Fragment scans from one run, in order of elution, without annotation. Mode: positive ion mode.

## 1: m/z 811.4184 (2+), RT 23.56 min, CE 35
736.752: 1.00
680.204: 0.45
737.490: 0.38
788.493: 0.24
681.094: 0.18
1165.472: 0.18
723.016: 0.17
666.230: 0.13
1164.516: 0.10
1222.463: 0.07
1066.446: 0.07
794.031: 0.07
1166.426: 0.06
793.294: 0.05
728.514: 0.05
1067.485: 0.05
1065.444: 0.04
995.378: 0.04
727.728: 0.04
666.911: 0.04
1221.403: 0.03
802.321: 0.03

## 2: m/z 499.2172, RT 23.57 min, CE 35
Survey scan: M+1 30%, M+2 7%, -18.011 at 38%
480.993: 1.00
250.994: 0.65
482.345: 0.61
233.146: 0.49
400.325: 0.47
463.432: 0.37
403.248: 0.31
205.212: 0.31
462.720: 0.30
267.065: 0.29
337.122: 0.28
335.978: 0.27
457.728: 0.25
490.871: 0.24
478.770: 0.22
401.415: 0.20
317.295: 0.17
453.400: 0.17
405.337: 0.17
379.333: 0.16
325.819: 0.15
262.085: 0.13

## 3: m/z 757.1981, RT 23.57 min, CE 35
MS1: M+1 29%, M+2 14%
287.048: 1.00
738.370: 0.80
291.033: 0.31
562.354: 0.29
433.182: 0.25
575.387: 0.22
309.023: 0.20
565.261: 0.20
449.488: 0.17
739.141: 0.15
594.131: 0.14
728.463: 0.14
417.229: 0.14
497.315: 0.14
713.272: 0.12
455.074: 0.12
671.551: 0.12
383.181: 0.11
472.663: 0.11
430.960: 0.11
675.168: 0.10
564.297: 0.10

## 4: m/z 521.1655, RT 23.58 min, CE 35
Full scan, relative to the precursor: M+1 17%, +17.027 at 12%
273.205: 1.00
503.287: 0.59
338.976: 0.30
177.033: 0.29
440.044: 0.20
153.113: 0.16
485.102: 0.15
475.135: 0.13
383.156: 0.12
380.115: 0.11
477.154: 0.11
287.308: 0.09
481.571: 0.08
381.142: 0.08
363.415: 0.07
466.886: 0.07
315.136: 0.07
511.461: 0.06
349.924: 0.06
303.176: 0.06
502.509: 0.06
504.225: 0.05

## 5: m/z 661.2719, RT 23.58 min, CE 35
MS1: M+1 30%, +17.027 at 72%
643.292: 1.00
629.016: 0.68
337.274: 0.41
506.094: 0.40
626.375: 0.39
647.060: 0.37
496.098: 0.34
569.690: 0.31
507.017: 0.29
499.076: 0.27
231.026: 0.24
462.721: 0.24
481.011: 0.22
461.421: 0.20
381.427: 0.20
541.358: 0.16
469.055: 0.16
599.394: 0.15
291.063: 0.15
401.053: 0.15
633.378: 0.15
211.252: 0.14

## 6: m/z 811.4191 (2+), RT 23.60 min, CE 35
736.789: 1.00
680.463: 0.51
737.448: 0.27
1165.468: 0.19
666.331: 0.14
788.295: 0.14
722.985: 0.11
793.656: 0.09
679.799: 0.09
1164.541: 0.08
1222.587: 0.08
789.035: 0.07
1066.489: 0.07
1166.502: 0.06
1065.466: 0.05
995.445: 0.04
727.777: 0.03
728.546: 0.03
794.634: 0.03
1221.547: 0.03
681.419: 0.02
1067.489: 0.02

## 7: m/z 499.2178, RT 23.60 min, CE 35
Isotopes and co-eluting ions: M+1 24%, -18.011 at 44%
481.163: 1.00
250.950: 0.36
463.188: 0.29
389.953: 0.29
265.267: 0.26
402.319: 0.26
342.680: 0.25
490.129: 0.25
453.259: 0.21
337.290: 0.18
444.936: 0.16
476.930: 0.15
307.212: 0.13
386.767: 0.12
409.266: 0.11
395.247: 0.11
482.807: 0.10
197.027: 0.10
205.226: 0.10
336.398: 0.09
414.826: 0.09
438.307: 0.09

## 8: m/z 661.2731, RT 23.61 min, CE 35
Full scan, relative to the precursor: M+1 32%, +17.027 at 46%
643.285: 1.00
615.075: 0.52
629.260: 0.28
503.275: 0.19
617.488: 0.14
508.116: 0.14
337.294: 0.13
597.140: 0.11
478.867: 0.10
561.849: 0.08
449.516: 0.07
413.462: 0.07
628.248: 0.06
498.277: 0.06
601.341: 0.05
563.826: 0.05
497.111: 0.05
644.185: 0.05
338.033: 0.05
397.265: 0.04
549.840: 0.04
487.116: 0.03

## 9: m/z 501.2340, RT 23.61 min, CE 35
483.335: 1.00
464.983: 0.93
482.559: 0.52
253.172: 0.33
405.040: 0.29
267.186: 0.27
457.742: 0.24
392.921: 0.23
336.349: 0.21
251.046: 0.20
339.331: 0.19
329.175: 0.19
457.139: 0.19
484.245: 0.18
347.085: 0.15
376.364: 0.15
384.287: 0.13
447.051: 0.12
312.048: 0.11
178.198: 0.10
396.306: 0.09
459.161: 0.09

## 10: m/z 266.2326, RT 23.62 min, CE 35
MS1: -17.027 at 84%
238.021: 1.00
202.025: 0.66
249.089: 0.33
166.142: 0.09
174.020: 0.07
167.146: 0.06
195.055: 0.05
238.892: 0.03
223.002: 0.03
137.972: 0.03
230.251: 0.03
203.093: 0.03
175.072: 0.02
250.893: 0.02

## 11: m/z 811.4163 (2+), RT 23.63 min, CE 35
736.773: 1.00
680.602: 0.39
737.506: 0.32
679.981: 0.18
1165.476: 0.16
788.510: 0.16
723.060: 0.13
793.543: 0.12
666.631: 0.11
1066.450: 0.08
727.978: 0.08
1164.497: 0.07
1222.506: 0.07
1166.467: 0.05
665.980: 0.05
1065.420: 0.04
794.366: 0.04
1221.396: 0.03
1223.485: 0.03
995.467: 0.03
308.154: 0.02
801.819: 0.02

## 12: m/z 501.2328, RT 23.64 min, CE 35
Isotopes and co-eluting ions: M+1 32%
483.094: 1.00
456.261: 0.28
380.944: 0.25
465.050: 0.25
267.241: 0.25
455.282: 0.18
447.292: 0.18
223.928: 0.17
354.262: 0.17
429.510: 0.14
450.838: 0.14
438.827: 0.14
184.227: 0.13
469.928: 0.11
492.005: 0.11
484.416: 0.10
228.829: 0.08
442.987: 0.08
310.350: 0.08
338.990: 0.08
297.237: 0.08
481.673: 0.07

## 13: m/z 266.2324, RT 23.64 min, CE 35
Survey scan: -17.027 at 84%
238.048: 1.00
202.062: 0.59
249.166: 0.49
165.952: 0.09
248.216: 0.09
251.125: 0.07
167.073: 0.06
230.272: 0.04
174.090: 0.03
225.099: 0.03
138.040: 0.03
223.052: 0.03
239.033: 0.02

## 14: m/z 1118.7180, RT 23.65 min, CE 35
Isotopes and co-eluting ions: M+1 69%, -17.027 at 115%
1030.487: 1.00
483.587: 0.93
1012.434: 0.60
478.404: 0.59
875.424: 0.53
930.473: 0.41
1086.407: 0.40
505.163: 0.30
580.323: 0.23
956.464: 0.16

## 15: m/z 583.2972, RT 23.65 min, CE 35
479.120: 1.00
574.019: 0.86
554.945: 0.72
565.715: 0.68
554.329: 0.62
529.436: 0.47
375.063: 0.43
421.178: 0.36
533.590: 0.35
462.063: 0.29
561.422: 0.23
541.283: 0.22
361.352: 0.21
549.400: 0.20
489.256: 0.20
383.270: 0.19
185.202: 0.19
207.188: 0.18
492.414: 0.18
566.602: 0.17
548.545: 0.16
551.287: 0.16

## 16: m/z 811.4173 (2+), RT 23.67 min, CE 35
736.759: 1.00
680.194: 0.46
737.483: 0.33
680.941: 0.20
1165.560: 0.15
666.249: 0.15
788.331: 0.13
722.771: 0.12
1164.646: 0.11
793.616: 0.10
788.933: 0.09
1222.562: 0.09
1066.448: 0.08
1166.576: 0.06
728.019: 0.05
802.108: 0.05
1221.525: 0.04
723.571: 0.04
1065.498: 0.04
995.477: 0.04
667.014: 0.04
1223.545: 0.03

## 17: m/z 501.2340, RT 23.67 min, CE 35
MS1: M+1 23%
483.169: 1.00
267.142: 0.35
465.261: 0.28
364.825: 0.24
457.181: 0.22
372.248: 0.22
328.202: 0.20
427.880: 0.19
339.334: 0.18
363.257: 0.18
253.116: 0.14
482.449: 0.13
279.946: 0.12
405.178: 0.11
369.217: 0.09
175.122: 0.08
420.216: 0.08
481.158: 0.08
330.179: 0.08
273.056: 0.08
341.922: 0.07
444.057: 0.07

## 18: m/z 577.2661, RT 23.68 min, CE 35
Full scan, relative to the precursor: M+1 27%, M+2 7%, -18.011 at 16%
559.061: 1.00
397.009: 0.64
548.527: 0.37
415.303: 0.32
533.356: 0.28
568.370: 0.23
540.867: 0.19
394.849: 0.18
522.901: 0.17
404.159: 0.16
365.406: 0.14
440.106: 0.14
491.360: 0.14
255.266: 0.13
443.759: 0.13
377.110: 0.12
414.301: 0.12
480.656: 0.11
435.354: 0.11
486.272: 0.10
332.223: 0.10
379.060: 0.10

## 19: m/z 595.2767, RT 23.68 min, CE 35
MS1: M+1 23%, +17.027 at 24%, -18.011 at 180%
347.208: 1.00
434.270: 0.88
383.333: 0.81
577.280: 0.48
422.252: 0.38
348.826: 0.35
478.126: 0.29
222.105: 0.27
365.133: 0.26
271.179: 0.25
578.833: 0.25
513.893: 0.24
466.343: 0.20
432.969: 0.17
397.100: 0.16
565.257: 0.16
174.059: 0.14
551.334: 0.13
307.276: 0.12
458.273: 0.11
368.193: 0.11
351.299: 0.10

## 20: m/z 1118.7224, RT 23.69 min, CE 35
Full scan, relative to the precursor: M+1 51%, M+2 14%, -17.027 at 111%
1088.796: 1.00
916.530: 0.52
634.669: 0.34
1100.322: 0.26
956.595: 0.20
910.303: 0.13

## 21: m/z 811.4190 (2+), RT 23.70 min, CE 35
736.769: 1.00
680.235: 0.57
737.485: 0.33
1165.531: 0.26
723.068: 0.20
666.421: 0.18
681.023: 0.17
788.326: 0.15
793.649: 0.14
1164.512: 0.10
789.012: 0.08
1066.483: 0.08
1166.598: 0.08
1222.516: 0.08
995.412: 0.05
728.551: 0.05
727.714: 0.04
1065.473: 0.03
308.245: 0.03
802.513: 0.03
994.371: 0.03
1221.665: 0.03

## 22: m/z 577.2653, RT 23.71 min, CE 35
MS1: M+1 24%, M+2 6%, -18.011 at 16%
559.037: 1.00
548.582: 0.31
255.243: 0.26
533.178: 0.20
541.163: 0.17
379.210: 0.15
397.270: 0.13
553.335: 0.13
523.252: 0.13
396.476: 0.12
456.007: 0.11
481.693: 0.09
511.888: 0.07
568.455: 0.07
498.501: 0.07
325.158: 0.06
377.187: 0.06
545.298: 0.05
520.151: 0.05
422.782: 0.05
173.194: 0.05
462.987: 0.05

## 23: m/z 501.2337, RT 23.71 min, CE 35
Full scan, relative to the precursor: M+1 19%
483.230: 1.00
267.227: 0.60
492.218: 0.46
465.433: 0.38
447.078: 0.27
456.972: 0.26
253.086: 0.25
338.221: 0.21
354.183: 0.21
415.277: 0.19
405.291: 0.19
339.048: 0.19
414.346: 0.17
372.080: 0.16
251.155: 0.14
289.224: 0.12
367.327: 0.12
452.132: 0.12
473.191: 0.11
303.024: 0.10
432.813: 0.10
455.201: 0.09

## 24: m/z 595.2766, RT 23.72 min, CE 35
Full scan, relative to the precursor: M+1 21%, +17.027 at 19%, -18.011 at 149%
347.231: 1.00
434.214: 0.94
577.180: 0.80
383.250: 0.46
271.299: 0.34
397.338: 0.32
563.112: 0.28
514.159: 0.22
499.124: 0.15
466.400: 0.15
413.296: 0.14
551.249: 0.11
415.106: 0.09
398.125: 0.09
448.199: 0.08
461.855: 0.08
403.231: 0.07
545.339: 0.06
402.221: 0.06
336.882: 0.06
184.158: 0.06
321.966: 0.05

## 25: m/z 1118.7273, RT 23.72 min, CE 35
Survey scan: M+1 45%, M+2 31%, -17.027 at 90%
1021.391: 1.00
906.240: 0.84
1074.475: 0.78
1100.363: 0.71
955.762: 0.63
1030.415: 0.37
851.260: 0.34
574.445: 0.26
1005.235: 0.16

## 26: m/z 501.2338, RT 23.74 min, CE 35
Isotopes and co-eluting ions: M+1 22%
483.413: 1.00
353.877: 0.34
251.178: 0.28
484.256: 0.23
413.665: 0.23
308.993: 0.19
351.307: 0.18
465.413: 0.18
372.114: 0.18
253.123: 0.17
177.142: 0.16
276.184: 0.14
378.867: 0.08
411.019: 0.08
470.535: 0.08
402.385: 0.08
321.077: 0.07
420.183: 0.07
398.469: 0.06
235.178: 0.06
159.052: 0.06
292.054: 0.06

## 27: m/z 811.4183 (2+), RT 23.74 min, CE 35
736.815: 1.00
680.372: 0.66
737.554: 0.24
1165.554: 0.20
788.465: 0.17
666.438: 0.13
723.056: 0.12
793.624: 0.11
1222.559: 0.09
1164.592: 0.07
1066.607: 0.07
1166.602: 0.07
1221.689: 0.05
728.631: 0.05
727.822: 0.04
801.911: 0.04
995.362: 0.04
794.497: 0.04
1065.443: 0.04
665.773: 0.03
308.183: 0.03
681.497: 0.03

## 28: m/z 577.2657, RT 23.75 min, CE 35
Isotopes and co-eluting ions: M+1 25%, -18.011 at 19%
558.992: 1.00
541.286: 0.70
520.642: 0.57
414.442: 0.47
568.470: 0.47
490.758: 0.37
395.429: 0.37
255.276: 0.36
533.305: 0.36
564.872: 0.34
548.475: 0.32
415.179: 0.31
285.875: 0.30
397.276: 0.22
494.885: 0.18
547.647: 0.18
513.027: 0.17
365.351: 0.17
361.022: 0.16
304.057: 0.13
539.026: 0.12
180.017: 0.12

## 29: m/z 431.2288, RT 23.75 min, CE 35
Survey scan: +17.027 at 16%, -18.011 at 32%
413.042: 1.00
385.469: 0.37
373.055: 0.34
414.774: 0.29
414.009: 0.28
341.217: 0.28
161.193: 0.26
268.962: 0.23
395.205: 0.19
377.808: 0.18
221.123: 0.17
398.982: 0.16
211.232: 0.15
241.267: 0.15
222.186: 0.14
239.900: 0.14
209.205: 0.13
325.269: 0.13
297.186: 0.12
270.221: 0.12
362.145: 0.09
383.135: 0.09

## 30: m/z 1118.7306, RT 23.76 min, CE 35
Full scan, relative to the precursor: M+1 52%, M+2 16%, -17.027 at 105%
941.115: 1.00
1030.402: 0.94
666.184: 0.50
956.146: 0.22

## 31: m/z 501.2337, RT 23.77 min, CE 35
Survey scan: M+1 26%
483.008: 1.00
483.810: 0.45
353.964: 0.18
235.184: 0.16
435.191: 0.13
424.979: 0.13
465.234: 0.12
267.330: 0.11
339.052: 0.11
305.066: 0.10
355.148: 0.10
215.276: 0.10
403.429: 0.09
372.187: 0.09
427.946: 0.09
462.339: 0.08
205.923: 0.07
310.068: 0.07
492.461: 0.07
300.253: 0.07
359.216: 0.06
236.225: 0.06

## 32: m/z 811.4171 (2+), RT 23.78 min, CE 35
736.762: 1.00
680.221: 0.57
737.475: 0.40
1165.465: 0.22
680.995: 0.21
788.296: 0.21
666.515: 0.20
722.793: 0.14
1164.599: 0.11
1222.520: 0.09
794.052: 0.09
1066.420: 0.08
1166.582: 0.08
789.005: 0.08
1065.458: 0.07
723.491: 0.06
728.573: 0.06
793.291: 0.05
995.451: 0.04
665.726: 0.04
1221.496: 0.04
308.247: 0.04

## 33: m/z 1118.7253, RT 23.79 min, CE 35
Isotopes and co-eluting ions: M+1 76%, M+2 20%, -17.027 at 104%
742.167: 1.00
1100.567: 0.78
534.638: 0.52
667.015: 0.41
957.512: 0.41
508.063: 0.29
692.361: 0.25
956.491: 0.21

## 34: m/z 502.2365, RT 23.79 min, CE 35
414.399: 1.00
485.204: 0.31
466.221: 0.23
310.096: 0.22
484.196: 0.22
385.375: 0.19
412.164: 0.16
340.210: 0.13
464.240: 0.09
487.793: 0.09
415.011: 0.09
390.053: 0.07
492.682: 0.07
179.172: 0.07
381.366: 0.06
236.066: 0.06
474.130: 0.06
373.069: 0.06
434.158: 0.06
243.177: 0.06
358.933: 0.06
493.594: 0.06

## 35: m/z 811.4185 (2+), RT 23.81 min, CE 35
736.928: 1.00
680.259: 0.40
1165.493: 0.16
788.273: 0.13
666.263: 0.12
722.837: 0.11
680.957: 0.11
793.655: 0.07
1222.534: 0.07
1164.473: 0.06
1066.433: 0.05
728.081: 0.05
788.991: 0.05
1166.567: 0.04
1065.455: 0.04
723.519: 0.04
738.007: 0.04
802.124: 0.03
995.408: 0.03
667.107: 0.03
1221.495: 0.03
994.509: 0.03

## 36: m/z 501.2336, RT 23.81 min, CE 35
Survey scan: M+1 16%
465.158: 1.00
483.121: 0.92
410.875: 0.40
253.077: 0.33
413.335: 0.28
395.309: 0.26
290.727: 0.22
419.420: 0.21
249.207: 0.19
363.029: 0.19
396.806: 0.19
457.056: 0.15
317.063: 0.15
307.233: 0.15
447.029: 0.14
232.998: 0.13
466.423: 0.11
461.009: 0.11
267.196: 0.10
445.448: 0.10
381.182: 0.09
438.323: 0.07

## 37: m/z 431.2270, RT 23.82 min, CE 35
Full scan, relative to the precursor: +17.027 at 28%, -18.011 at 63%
350.208: 1.00
306.781: 0.86
306.177: 0.71
341.221: 0.49
413.169: 0.46
342.050: 0.45
348.309: 0.45
369.856: 0.42
315.213: 0.39
327.327: 0.38
249.218: 0.37
409.038: 0.37
422.423: 0.34
421.666: 0.33
392.196: 0.31
334.204: 0.29
361.065: 0.26
160.108: 0.24
371.298: 0.24
368.127: 0.22
339.313: 0.21
233.115: 0.19

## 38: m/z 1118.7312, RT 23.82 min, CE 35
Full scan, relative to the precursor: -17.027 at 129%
1036.987: 1.00
1100.401: 1.00
986.715: 0.39
576.135: 0.31
664.469: 0.13

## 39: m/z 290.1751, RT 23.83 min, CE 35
262.124: 1.00
273.161: 0.17
272.159: 0.16
244.164: 0.09
246.289: 0.08
200.156: 0.04
165.117: 0.04
111.090: 0.04
209.212: 0.03
249.088: 0.03
176.809: 0.03
274.726: 0.03
231.772: 0.03
185.114: 0.03
101.109: 0.03
218.131: 0.03

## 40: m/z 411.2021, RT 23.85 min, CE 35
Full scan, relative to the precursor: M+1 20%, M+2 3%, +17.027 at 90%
249.177: 1.00
342.995: 0.71
402.859: 0.53
365.074: 0.34
392.910: 0.31
203.221: 0.30
396.243: 0.26
405.727: 0.26
300.953: 0.26
309.269: 0.23
231.148: 0.23
400.765: 0.21
338.090: 0.19
329.013: 0.19
402.062: 0.19
283.355: 0.18
379.270: 0.17
336.301: 0.15
331.318: 0.15
269.124: 0.13
318.122: 0.10
290.771: 0.09

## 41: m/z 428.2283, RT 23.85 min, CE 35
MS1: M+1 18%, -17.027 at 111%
410.788: 1.00
249.135: 0.62
409.981: 0.15
296.179: 0.04
267.134: 0.04
372.223: 0.03
203.111: 0.02
231.258: 0.02

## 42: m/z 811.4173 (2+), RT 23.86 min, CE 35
736.840: 1.00
680.481: 0.50
737.521: 0.27
788.502: 0.22
1165.516: 0.20
666.253: 0.16
679.880: 0.14
722.943: 0.12
793.543: 0.09
1222.577: 0.09
728.117: 0.07
1164.474: 0.07
1066.466: 0.06
1166.538: 0.05
1065.472: 0.05
995.489: 0.04
801.787: 0.04
667.041: 0.03
1221.534: 0.03
308.168: 0.03
1223.521: 0.03
802.424: 0.02

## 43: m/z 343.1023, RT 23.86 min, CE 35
325.219: 1.00
163.100: 0.44
275.009: 0.24
273.898: 0.07
301.716: 0.06
333.826: 0.04
326.285: 0.04
181.099: 0.04
307.055: 0.03
299.211: 0.03
277.944: 0.03
237.833: 0.03
316.180: 0.03
298.181: 0.03
178.880: 0.02
315.029: 0.02

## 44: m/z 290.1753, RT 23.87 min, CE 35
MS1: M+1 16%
262.214: 1.00
272.253: 0.94
273.136: 0.30
249.211: 0.26
106.955: 0.25
203.013: 0.18
175.153: 0.15
239.136: 0.15
220.095: 0.13
232.234: 0.12
267.246: 0.12
176.013: 0.10
230.260: 0.10
211.909: 0.09
213.170: 0.08
254.106: 0.08
263.211: 0.07
151.979: 0.07
269.922: 0.06
244.089: 0.06
173.990: 0.06
171.069: 0.05

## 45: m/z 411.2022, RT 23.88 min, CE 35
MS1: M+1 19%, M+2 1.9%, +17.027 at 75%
249.242: 1.00
393.243: 0.51
308.199: 0.18
343.056: 0.14
400.864: 0.10
365.127: 0.10
394.132: 0.09
397.677: 0.09
353.259: 0.08
215.848: 0.07
343.915: 0.07
329.267: 0.06
379.197: 0.06
221.073: 0.06
348.339: 0.04
367.332: 0.04
185.038: 0.03
281.104: 0.03

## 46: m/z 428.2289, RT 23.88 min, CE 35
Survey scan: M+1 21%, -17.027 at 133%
410.881: 1.00
249.179: 0.97
410.086: 0.12
231.053: 0.03
203.230: 0.03
266.967: 0.02
413.909: 0.02
236.008: 0.02

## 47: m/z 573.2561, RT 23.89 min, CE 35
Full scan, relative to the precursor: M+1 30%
249.145: 1.00
555.211: 0.89
411.128: 0.82
528.365: 0.54
504.890: 0.49
444.206: 0.47
516.669: 0.45
554.476: 0.40
543.936: 0.34
430.856: 0.30
471.669: 0.30
375.068: 0.28
505.523: 0.26
455.146: 0.24
222.201: 0.24
303.361: 0.23
163.189: 0.22
541.957: 0.20
527.013: 0.17
261.183: 0.17
359.286: 0.16
358.271: 0.15

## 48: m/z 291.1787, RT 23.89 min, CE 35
273.259: 1.00
245.226: 0.83
263.183: 0.30
217.204: 0.20
274.164: 0.19
249.164: 0.16
226.930: 0.16
176.919: 0.14
255.065: 0.12
243.099: 0.11
175.209: 0.10
225.180: 0.08
119.102: 0.08
159.171: 0.08
233.150: 0.07
165.153: 0.05
164.143: 0.05
282.087: 0.05
195.140: 0.05
207.230: 0.04
271.103: 0.04
250.868: 0.04

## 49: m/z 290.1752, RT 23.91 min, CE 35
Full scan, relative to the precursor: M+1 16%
272.273: 1.00
262.304: 0.34
253.886: 0.24
205.241: 0.22
228.196: 0.20
275.178: 0.20
273.197: 0.16
134.010: 0.16
248.309: 0.15
199.976: 0.14
160.055: 0.13
226.060: 0.10
156.977: 0.10
176.065: 0.09
263.060: 0.08
204.158: 0.07
176.902: 0.07
224.249: 0.07
217.977: 0.07
99.994: 0.06
249.114: 0.03

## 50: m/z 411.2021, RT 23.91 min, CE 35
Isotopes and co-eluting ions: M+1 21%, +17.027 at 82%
249.241: 1.00
393.174: 0.79
203.107: 0.53
379.213: 0.45
343.019: 0.25
389.471: 0.24
231.173: 0.18
283.941: 0.16
382.207: 0.14
149.129: 0.14
319.202: 0.13
392.151: 0.12
145.166: 0.09
133.108: 0.07
325.249: 0.06
163.130: 0.06
233.067: 0.06
246.153: 0.05
175.068: 0.05
130.996: 0.04
383.236: 0.04
326.710: 0.03

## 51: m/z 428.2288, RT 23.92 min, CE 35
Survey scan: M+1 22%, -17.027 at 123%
410.972: 1.00
249.124: 0.75
410.272: 0.28
231.143: 0.03
203.122: 0.02

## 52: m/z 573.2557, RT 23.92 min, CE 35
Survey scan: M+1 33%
555.191: 1.00
249.183: 0.63
543.838: 0.41
536.573: 0.36
563.522: 0.29
410.954: 0.25
557.293: 0.24
455.397: 0.18
529.053: 0.17
555.865: 0.16
349.764: 0.16
494.544: 0.16
355.336: 0.15
554.317: 0.14
534.487: 0.13
548.792: 0.13
517.747: 0.13
191.137: 0.12
324.914: 0.12
203.163: 0.11
541.291: 0.11
431.251: 0.11

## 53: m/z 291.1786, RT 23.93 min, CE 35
273.152: 1.00
245.192: 0.79
217.267: 0.24
250.107: 0.23
263.146: 0.21
200.258: 0.20
248.973: 0.17
176.915: 0.17
274.157: 0.13
246.888: 0.12
231.193: 0.11
255.103: 0.11
191.128: 0.10
233.170: 0.09
201.196: 0.08
203.184: 0.08
228.969: 0.07
227.163: 0.07
159.182: 0.07
219.053: 0.07
111.054: 0.06
235.041: 0.06

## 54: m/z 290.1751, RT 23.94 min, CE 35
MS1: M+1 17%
249.196: 1.00
272.131: 0.59
262.303: 0.53
263.096: 0.30
213.058: 0.29
244.082: 0.28
273.172: 0.26
270.109: 0.22
177.057: 0.21
125.973: 0.20
267.163: 0.18
188.960: 0.18
163.076: 0.15
220.232: 0.14
246.095: 0.13
187.206: 0.13
276.228: 0.13
254.271: 0.12
186.181: 0.11
104.973: 0.10
232.168: 0.10
112.134: 0.10

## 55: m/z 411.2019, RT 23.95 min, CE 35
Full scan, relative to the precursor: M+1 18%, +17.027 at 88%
393.145: 1.00
249.054: 0.64
379.228: 0.35
343.042: 0.32
400.121: 0.32
396.241: 0.31
342.244: 0.16
367.133: 0.15
353.359: 0.13
370.302: 0.13
337.200: 0.11
295.050: 0.10
271.034: 0.08
231.225: 0.08
119.148: 0.08
382.724: 0.08
309.043: 0.07
214.202: 0.06
347.169: 0.05
157.078: 0.05
155.826: 0.05
297.103: 0.05

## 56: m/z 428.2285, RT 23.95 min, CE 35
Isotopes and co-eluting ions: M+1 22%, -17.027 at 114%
410.890: 1.00
249.121: 0.69
410.170: 0.16
296.252: 0.07
368.457: 0.05
409.327: 0.04
231.210: 0.04
400.410: 0.04

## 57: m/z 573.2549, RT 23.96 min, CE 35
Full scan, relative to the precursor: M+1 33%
555.217: 1.00
543.819: 0.45
327.272: 0.23
492.278: 0.23
410.933: 0.21
543.159: 0.21
497.159: 0.20
266.850: 0.19
367.190: 0.18
535.312: 0.17
351.295: 0.16
534.513: 0.15
541.375: 0.15
467.908: 0.14
474.944: 0.14
558.565: 0.14
528.292: 0.13
443.140: 0.13
494.239: 0.12
349.257: 0.11
482.279: 0.10
249.194: 0.09

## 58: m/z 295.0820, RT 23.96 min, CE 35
277.970: 1.00
196.111: 0.31
249.092: 0.20
275.072: 0.09
176.103: 0.09
250.160: 0.07
220.123: 0.04
233.101: 0.04
215.068: 0.04
235.084: 0.04
248.184: 0.04
260.156: 0.03
240.098: 0.03
252.968: 0.02
213.092: 0.02

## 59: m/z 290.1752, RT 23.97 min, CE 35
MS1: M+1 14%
272.235: 1.00
249.050: 0.51
273.083: 0.45
262.039: 0.33
200.245: 0.33
231.041: 0.24
160.172: 0.23
235.116: 0.22
254.146: 0.22
270.187: 0.22
246.099: 0.20
204.050: 0.19
244.062: 0.17
247.173: 0.15
229.283: 0.15
202.181: 0.13
245.127: 0.12
103.116: 0.11
278.968: 0.11
84.117: 0.11
186.036: 0.11
189.055: 0.10

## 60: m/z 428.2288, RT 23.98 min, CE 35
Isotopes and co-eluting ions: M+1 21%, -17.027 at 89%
410.773: 1.00
249.109: 0.72
410.135: 0.17
296.167: 0.04
411.775: 0.03
400.373: 0.02
395.182: 0.02

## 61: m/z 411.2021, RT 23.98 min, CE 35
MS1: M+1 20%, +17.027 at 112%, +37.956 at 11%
393.240: 1.00
400.157: 0.80
395.978: 0.72
342.967: 0.53
249.061: 0.50
342.109: 0.37
337.237: 0.37
353.362: 0.26
401.896: 0.25
287.283: 0.22
365.351: 0.19
382.989: 0.18
372.676: 0.15
309.141: 0.13
139.027: 0.12
379.357: 0.12
345.142: 0.10
375.115: 0.10
338.063: 0.09
331.365: 0.09
307.340: 0.08
348.379: 0.08

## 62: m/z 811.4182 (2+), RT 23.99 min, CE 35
736.792: 1.00
680.228: 0.48
737.505: 0.47
788.693: 0.29
1165.492: 0.23
680.940: 0.17
666.127: 0.14
722.784: 0.14
1164.490: 0.10
1222.533: 0.09
793.962: 0.08
1166.555: 0.08
723.621: 0.08
727.991: 0.07
995.422: 0.07
1066.431: 0.07
802.210: 0.06
793.243: 0.06
667.026: 0.05
1065.533: 0.05
1221.530: 0.04
1067.557: 0.03

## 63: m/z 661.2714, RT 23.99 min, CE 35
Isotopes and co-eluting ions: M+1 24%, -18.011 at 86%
643.356: 1.00
413.276: 0.68
574.089: 0.60
319.203: 0.47
449.329: 0.37
299.350: 0.33
561.392: 0.31
492.312: 0.31
528.285: 0.29
579.184: 0.27
374.695: 0.22
411.277: 0.21
532.195: 0.20
629.352: 0.19
646.389: 0.19
508.785: 0.19
265.104: 0.16
431.427: 0.15
489.339: 0.15
538.181: 0.14
617.379: 0.13
377.380: 0.13

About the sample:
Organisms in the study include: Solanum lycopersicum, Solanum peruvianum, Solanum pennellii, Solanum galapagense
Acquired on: LTQ-FT (Thermo Fisher Scientific)
Run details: cultivar: LA1777; tissue: fruit; organism: Solanum habrochaites
Title: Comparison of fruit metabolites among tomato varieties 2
